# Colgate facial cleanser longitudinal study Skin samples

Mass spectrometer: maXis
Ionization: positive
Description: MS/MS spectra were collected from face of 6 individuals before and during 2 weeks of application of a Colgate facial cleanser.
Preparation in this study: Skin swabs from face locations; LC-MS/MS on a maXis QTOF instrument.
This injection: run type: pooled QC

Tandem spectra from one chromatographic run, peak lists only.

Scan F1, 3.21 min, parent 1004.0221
279.0452=18  309.0498=11  540.5200=16  541.8438=12  548.6913=12  637.8521=15  757.3345=9  901.7429=11  921.3862=14  943.9918=100  944.9643=16  945.0293=26  946.0159=9  1002.0938=10

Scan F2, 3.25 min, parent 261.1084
169.0845=8  200.2148=14  203.1086=15  210.9438=14  243.2284=10  244.1613=6  261.1064=100

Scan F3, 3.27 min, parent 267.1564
93.0699=9  97.0988=11  113.0592=8  145.0998=8  195.1772=7  207.1333=8  209.0917=8  209.1111=7  227.1943=13  243.0821=8  249.1521=8  265.1364=11  265.1707=5  267.1547=100

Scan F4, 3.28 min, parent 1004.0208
82.9439=9  167.0710=11  330.1601=8  333.1653=6  335.9649=15  499.9666=11  677.9897=8  680.8928=3  789.9707=5  795.7938=5  944.0029=100  944.9866=22  945.9967=7  955.6710=11

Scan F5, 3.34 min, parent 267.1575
101.0613=10  113.0946=14  204.9973=9  233.2338=13  243.9792=11  249.1343=7  250.1005=4  251.2434=6  265.1429=5  267.1555=100

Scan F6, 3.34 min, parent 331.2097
95.0889=16  149.0608=67  150.0659=12  161.1332=18  163.0481=8  273.0661=16  315.0901=11  315.1201=9  329.1991=10  331.2082=100

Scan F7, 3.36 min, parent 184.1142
80.9479=8  95.0145=11  98.0682=10  101.9532=10  136.0753=10  143.0876=20  159.9715=12  161.0963=34  165.0510=10  167.1065=8  177.9777=7  179.1119=7  179.9531=8  184.1149=100

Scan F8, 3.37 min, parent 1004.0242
360.9477=21  362.0575=15  486.9898=13  521.2103=13  539.2446=23  713.2110=14  856.8488=13  911.1115=18  930.7654=14  943.9672=82  944.0170=100  944.9882=48  946.9911=15  969.2009=16

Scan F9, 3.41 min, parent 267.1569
118.8881=3  123.0827=7  123.1105=10  156.9922=9  211.1372=12  215.0249=8  221.1510=7  225.1081=3  233.0718=9  233.1174=7  233.2218=10  247.2191=6  249.1422=19  267.1536=100

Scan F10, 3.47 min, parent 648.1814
260.0167=3  319.9368=3  329.0805=2  331.2191=3  333.0634=100  334.0653=42  335.0621=52  335.1855=2  336.0703=6  337.1041=99  337.2107=2  338.1006=9  339.1056=3  425.0421=2

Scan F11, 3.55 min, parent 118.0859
116.9707=17  118.0334=13  118.0853=100

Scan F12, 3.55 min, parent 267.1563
79.0527=8  159.1126=6  189.0850=9  194.1224=8  249.1432=13  260.9129=7  263.0745=4  267.1544=100
